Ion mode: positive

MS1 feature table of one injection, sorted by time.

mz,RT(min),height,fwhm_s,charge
539.281,2.75,3.5e3,3,-
378.165,2.75,3.0e3,3,-
300.198,2.76,9.8e3,2,2
263.138,2.76,3.6e3,3,-
548.291,2.76,3.0e3,1,-
525.867,2.76,1.1e4,2,-
360.236,2.76,5.6e3,3,-
343.540,2.76,3.8e3,3,3
384.872,2.76,3.3e3,2,3
343.129,2.77,1.9e4,3,-
526.066,2.77,8.8e3,2,-
239.969,2.77,8.5e3,4,-
657.080,2.77,8.3e3,2,2
525.663,2.77,7.8e3,3,-
657.331,2.77,6.7e3,2,-
381.204,2.77,5.8e3,2,2
526.269,2.77,5.8e3,2,-
656.828,2.77,4.8e3,3,1
724.009,2.77,4.1e3,3,3
580.090,2.77,2.9e3,2,-
438.241,2.77,2.9e3,4,-
507.936,2.78,8.4e3,2,3
793.445,2.78,5.3e3,3,1
615.558,2.78,4.7e3,2,-
492.449,2.78,4.4e3,3,-
456.484,2.78,3.7e3,3,-
437.739,2.78,2.9e3,3,-
248.223,2.78,1.3e4,2,-
583.309,2.78,6.7e3,2,3
492.652,2.78,6.1e3,2,-
356.684,2.78,5.8e3,3,2
416.199,2.78,5.5e3,3,2
492.847,2.78,4.0e3,3,-
381.455,2.78,3.5e3,2,-
615.308,2.78,3.4e3,3,2
274.968,2.78,3.4e3,3,-
437.987,2.78,3.2e3,2,-
663.884,2.79,1.6e4,2,2
455.574,2.79,5.6e3,3,3
544.630,2.79,3.7e3,3,3
220.023,2.79,3.0e3,39,-
882.564,2.79,3.7e3,3,1
441.787,2.79,3.3e3,3,-
682.859,2.79,3.1e3,3,2
481.746,2.80,6.7e3,2,-
481.495,2.80,5.6e3,2,2
420.763,2.80,3.5e3,3,2
250.605,2.80,5.6e3,2,2
555.363,2.80,3.0e3,2,-
609.293,2.81,1.9e4,2,1
305.152,2.81,9.3e3,3,2
239.966,2.81,9.2e3,5,-
447.598,2.81,5.1e3,3,3
592.283,2.81,3.2e3,3,2
409.198,2.81,3.1e3,2,3
472.773,2.81,3.0e3,3,2
609.299,2.81,1.7e4,3,1
682.002,2.81,3.2e3,3,3
236.073,2.81,2.9e3,9,-
578.309,2.82,1.3e4,3,3
433.981,2.82,5.5e3,3,2
578.302,2.82,1.3e4,2,3
434.234,2.82,5.3e3,3,2
695.039,2.82,4.4e3,2,3
429.479,2.82,3.0e3,3,-
643.830,2.83,3.0e3,3,2
476.306,2.83,1.5e4,2,1
481.261,2.83,8.4e3,2,1
498.943,2.84,6.3e3,2,3
231.907,2.84,5.2e3,31,-
747.910,2.84,3.9e3,2,2
438.749,2.84,4.5e3,3,2
601.981,2.84,3.0e3,3,3
539.784,2.85,7.9e3,4,1
451.993,2.85,3.1e3,2,-
451.739,2.85,2.9e3,2,-
645.317,2.85,5.9e3,2,2
256.954,2.85,3.0e3,21,-
602.313,2.86,3.2e3,3,-
433.941,2.86,6.3e3,3,2
578.253,2.86,5.8e3,2,3
538.528,2.86,5.4e3,2,-
540.285,2.86,4.9e3,4,2
538.279,2.86,4.5e3,2,-
566.930,2.86,3.1e3,3,-
554.265,2.87,9.0e3,3,3
847.900,2.87,6.4e3,3,2
594.616,2.87,6.2e3,2,3
434.192,2.87,5.8e3,2,-
274.965,2.87,3.8e3,10,-
469.750,2.87,1.0e4,2,-
469.500,2.87,8.4e3,3,2
625.665,2.87,5.3e3,2,3
593.261,2.87,3.0e3,2,2
785.393,2.88,1.9e4,2,2
393.955,2.88,1.7e4,2,-
536.582,2.88,1.2e4,2,3
402.688,2.88,1.2e4,2,2
474.909,2.88,1.1e4,3,3
402.940,2.88,1.0e4,3,-
360.188,2.88,5.8e3,3,3
804.364,2.88,4.7e3,2,2
501.602,2.88,4.1e3,2,3
416.230,2.88,3.9e3,3,-
552.782,2.88,3.9e3,2,-
531.796,2.88,3.1e3,2,-
549.234,2.88,3.1e3,2,3
167.549,2.88,3.0e3,27,-
516.313,2.89,3.0e3,2,-
637.866,2.89,6.5e3,3,2
659.846,2.89,3.8e3,3,2
703.366,2.90,4.0e3,3,2
681.380,2.90,9.2e3,3,2
703.358,2.90,3.8e3,3,2
648.851,2.90,3.2e3,3,-
692.373,2.90,3.1e3,2,2
186.036,2.90,2.9e3,128,-
462.742,2.91,1.9e4,2,2
520.332,2.91,9.9e3,2,-
525.283,2.91,5.6e3,4,-
321.480,2.91,4.8e3,2,3
434.231,2.91,4.1e3,2,2
407.710,2.91,4.1e3,3,-
407.456,2.91,4.0e3,2,2
481.716,2.91,3.9e3,3,2
445.256,2.91,3.6e3,2,-
445.006,2.91,3.0e3,2,-
224.072,2.91,3.3e3,2,-
239.969,2.92,9.5e3,2,1
572.813,2.93,1.3e4,2,2
272.933,2.93,9.3e3,23,-
583.801,2.93,5.8e3,2,2
591.788,2.93,5.2e3,3,2
394.862,2.93,4.6e3,3,3
471.010,2.93,4.4e3,3,2
564.319,2.93,2.4e4,2,2
532.620,2.93,8.7e3,3,3
471.259,2.93,5.4e3,3,-
394.857,2.93,4.5e3,4,3
604.648,2.93,3.6e3,3,-
257.979,2.94,8.0e3,5,-
389.197,2.94,3.8e3,3,3
483.763,2.94,3.7e3,2,2
583.295,2.94,3.2e3,2,-
541.285,2.94,3.0e3,3,2
591.281,2.94,3.0e3,3,-
400.240,2.95,7.9e3,2,3
412.880,2.95,6.0e3,3,3
618.812,2.95,3.8e3,3,2
465.236,2.95,3.5e3,2,3
448.212,2.95,2.0e4,3,3
671.811,2.95,7.5e3,2,2
610.840,2.95,4.9e3,2,-
460.859,2.95,3.2e3,3,3
571.331,2.96,5.5e3,3,2
236.999,2.96,3.4e3,2,-
218.974,2.96,3.0e3,4,-
255.945,2.96,1.9e4,133,-
564.358,2.97,7.1e3,2,-
606.842,2.97,5.9e3,3,-
544.520,2.97,3.7e3,3,-
544.263,2.97,3.5e3,2,2
239.966,2.98,9.8e3,3,-
215.092,2.98,4.6e3,30,-
569.313,2.98,3.8e3,3,-
522.200,2.98,3.2e3,3,2
705.849,2.98,3.1e3,2,2
276.126,2.98,5.2e3,2,-
459.482,2.99,1.7e4,2,-
459.230,2.99,1.7e4,2,2
612.314,2.99,1.1e4,2,-
239.969,2.99,9.3e3,3,-
441.791,2.99,3.1e3,2,-
611.972,3.00,7.9e3,2,1
612.639,3.00,5.4e3,3,-
441.297,3.00,4.4e3,3,-
459.981,3.00,4.3e3,2,-
183.186,3.00,3.2e3,2,-
436.752,3.01,9.4e3,3,2
616.998,3.01,5.6e3,2,3
703.035,3.01,4.2e3,2,-
342.240,3.01,3.2e3,5,-
783.357,3.01,3.2e3,2,-
316.054,3.02,1.8e4,2,-
231.907,3.02,8.4e3,39,-
280.098,3.02,8.1e3,1,-
88.022,3.02,6.1e3,2,-
361.869,3.02,3.0e3,3,-
275.983,3.02,3.0e3,6,-
556.323,3.02,7.2e3,2,2
508.026,3.02,3.9e3,3,-
507.775,3.02,3.8e3,3,2
176.554,3.02,3.5e3,129,-
266.210,3.02,2.9e3,3,-
282.907,3.03,3.7e3,9,-
783.854,3.03,1.8e4,3,2
257.979,3.03,7.4e3,2,-
535.558,3.03,6.6e3,2,3
652.029,3.03,4.8e3,3,3
608.385,3.03,4.3e3,2,1
553.952,3.04,3.7e3,2,3
274.137,3.05,3.5e3,2,-
646.849,3.05,5.7e3,2,2
527.761,3.05,5.0e3,3,2
770.721,3.05,3.3e3,2,1
520.268,3.06,1.1e4,3,3
779.895,3.06,3.7e3,3,-
719.383,3.06,3.5e3,3,3
167.548,3.06,3.3e3,87,-
540.040,3.07,7.3e3,3,2
539.790,3.07,6.2e3,3,2
515.420,3.08,1.9e4,2,1
502.774,3.08,4.6e3,3,2
725.709,3.08,3.5e3,1,-
481.234,3.08,8.4e3,3,3
491.730,3.08,7.0e3,3,-
817.936,3.08,4.8e3,3,2
491.943,3.08,4.7e3,2,3
558.278,3.08,4.6e3,3,3
725.047,3.08,3.9e3,3,3
484.246,3.09,5.7e3,2,2
569.638,3.09,5.3e3,3,3
627.987,3.09,3.8e3,3,-
274.965,3.09,3.3e3,20,-
557.656,3.09,1.1e4,2,-
834.980,3.09,7.1e3,3,2
427.482,3.09,5.1e3,3,2
427.732,3.09,4.9e3,3,-
627.328,3.09,3.3e3,3,3
491.256,3.09,3.2e3,3,3
737.385,3.09,3.2e3,3,-
652.411,3.09,3.1e3,2,-
736.873,3.10,4.1e3,2,1
326.068,3.10,3.1e3,2,-
539.300,3.11,6.1e3,2,3
440.255,3.11,3.6e3,2,-
497.211,3.12,1.2e4,3,3
451.221,3.12,4.8e3,2,-
745.315,3.12,4.2e3,2,2
199.188,3.12,3.9e3,165,-
590.818,3.12,3.3e3,3,2
734.046,3.12,3.0e3,3,3
714.070,3.12,6.3e3,2,3
489.732,3.12,5.7e3,3,1
585.843,3.12,4.2e3,3,2
490.242,3.12,3.7e3,3,-
422.552,3.13,1.1e4,2,3
536.056,3.13,9.3e3,3,-
633.323,3.13,8.9e3,3,2
535.806,3.13,7.7e3,3,2
326.826,3.13,4.9e3,2,3
940.518,3.13,3.9e3,2,1
435.198,3.13,3.8e3,2,3
614.360,3.13,3.2e3,3,1
680.357,3.13,3.0e3,3,-
655.891,3.13,3.7e3,2,2
298.040,3.14,3.2e3,5,-
273.166,3.14,1.6e4,4,1
713.685,3.15,1.2e4,2,3
229.139,3.15,9.7e3,6,1
173.079,3.15,3.1e3,3,-
724.347,3.15,3.1e3,3,2
239.088,3.16,1.6e4,3,-
229.142,3.16,9.8e3,3,1
217.107,3.16,6.1e3,4,-
260.185,3.16,4.6e3,2,-
572.834,3.16,3.7e3,2,2
460.251,3.16,3.2e3,3,-
358.712,3.17,1.1e4,2,2
716.422,3.17,5.1e3,2,-
204.105,3.17,5.2e3,2,-
377.687,3.17,3.9e3,3,2
782.071,3.17,3.5e3,3,-
811.045,3.17,3.2e3,3,3
241.105,3.18,6.4e3,2,-
781.736,3.18,5.1e3,3,-
781.411,3.18,4.7e3,3,1
803.384,3.18,3.1e3,2,3
794.053,3.18,3.0e3,3,3
298.043,3.19,3.1e3,8,-
521.807,3.19,6.2e3,2,2
282.903,3.20,4.0e3,8,-
257.975,3.20,7.3e3,4,-
799.186,3.21,4.0e3,3,-
913.065,3.21,3.1e3,2,-
799.312,3.21,3.6e3,3,-
799.433,3.21,3.2e3,2,-
430.242,3.22,1.9e4,2,1
503.786,3.22,5.8e3,3,2
503.536,3.22,5.6e3,3,2
799.062,3.22,3.4e3,3,2
913.209,3.22,3.4e3,3,-
710.611,3.22,3.1e3,3,-
710.503,3.22,3.1e3,2,-
619.347,3.22,4.4e3,3,1
257.979,3.23,7.1e3,3,-
560.970,3.24,3.1e3,2,3
173.929,3.24,2.9e3,93,-
431.708,3.24,1.4e4,2,2
645.344,3.25,3.9e3,3,2
645.594,3.25,4.9e3,2,2
339.046,3.26,6.8e3,2,1
633.342,3.26,5.1e3,2,2
450.040,3.26,4.9e3,3,-
427.884,3.26,3.5e3,3,3
622.348,3.26,1.3e4,3,2
641.324,3.26,4.7e3,2,2
236.999,3.26,3.4e3,18,-
472.023,3.26,3.0e3,3,-
259.203,3.27,1.1e4,3,1
633.335,3.27,4.7e3,3,2
203.063,3.28,7.4e3,4,-
737.702,3.28,3.6e3,3,3
553.782,3.28,6.0e3,3,2
553.528,3.28,5.1e3,3,2
666.339,3.28,4.1e3,3,-
641.816,3.28,3.4e3,2,2
626.746,3.28,3.2e3,3,-
758.575,3.28,3.0e3,3,-
783.422,3.28,2.9e3,3,2
627.146,3.29,5.0e3,2,-
626.945,3.29,4.3e3,3,-
671.368,3.30,5.0e3,3,3
631.340,3.30,3.7e3,3,-
631.089,3.30,3.1e3,2,2
315.078,3.30,4.1e3,3,-
666.856,3.32,8.2e3,3,2
744.864,3.32,4.4e3,3,-
285.131,3.32,6.6e3,2,-
771.239,3.32,4.4e3,3,-
909.824,3.32,4.2e3,4,-
909.939,3.32,3.6e3,2,-
910.053,3.32,3.2e3,4,-
831.096,3.32,3.1e3,3,-
830.594,3.33,2.3e4,4,-
905.915,3.33,1.8e4,4,-
712.226,3.33,1.7e4,3,-
830.759,3.33,1.6e4,4,-
996.511,3.33,1.1e4,3,-
712.367,3.33,1.0e4,4,-
906.284,3.33,9.0e3,3,-
185.114,3.33,7.8e3,2,-
830.927,3.33,7.8e3,4,-
744.683,3.33,5.1e3,4,-
779.612,3.33,4.6e3,3,-
713.836,3.33,4.4e3,5,3
943.952,3.33,4.0e3,5,3
665.011,3.33,3.8e3,4,-
848.465,3.33,3.6e3,4,-
942.180,3.33,3.2e3,4,-
369.145,3.33,3.1e3,3,-
781.409,3.33,3.0e3,1,3
939.739,3.33,2.2e4,4,3
940.183,3.33,1.7e4,4,-
664.610,3.33,1.2e4,5,-
651.289,3.33,1.2e4,4,-
996.407,3.33,1.1e4,3,-
664.746,3.33,1.1e4,4,-
849.863,3.33,6.6e3,4,-
769.794,3.33,6.0e3,3,-
591.644,3.33,5.9e3,2,3
996.812,3.33,5.8e3,5,-
907.225,3.33,5.5e3,2,-
714.060,3.33,5.3e3,3,-
755.860,3.33,5.0e3,3,3
708.475,3.33,3.4e3,3,-
943.848,3.33,3.4e3,3,3
942.294,3.33,3.3e3,5,-
769.611,3.34,2.0e4,4,-
766.933,3.34,1.9e4,4,-
906.100,3.34,1.8e4,4,-
939.629,3.34,1.3e4,5,3
767.085,3.34,8.4e3,3,-
846.569,3.34,6.8e3,2,-
849.965,3.34,6.4e3,4,-
906.826,3.34,6.4e3,3,1
939.514,3.34,6.1e3,4,1
772.878,3.34,5.0e3,2,-
944.066,3.34,4.7e3,4,-
850.162,3.34,4.6e3,4,-
779.522,3.34,4.6e3,2,-
907.428,3.34,4.5e3,2,-
664.946,3.34,4.5e3,4,-
846.670,3.34,4.3e3,3,-
651.440,3.34,4.2e3,4,-
857.572,3.34,4.0e3,3,-
907.629,3.34,3.3e3,3,-
779.708,3.34,3.3e3,2,-
611.975,3.34,3.2e3,3,3
708.310,3.34,3.2e3,3,-
713.950,3.34,4.9e3,4,-
819.354,3.34,3.9e3,3,-
712.513,3.34,3.6e3,4,-
762.385,3.34,3.5e3,2,-
689.342,3.34,3.0e3,2,-
942.519,3.34,3.0e3,4,-
906.467,3.35,5.4e3,4,-
679.854,3.35,4.6e3,3,2
942.404,3.35,4.0e3,5,-
940.512,3.35,3.8e3,3,-
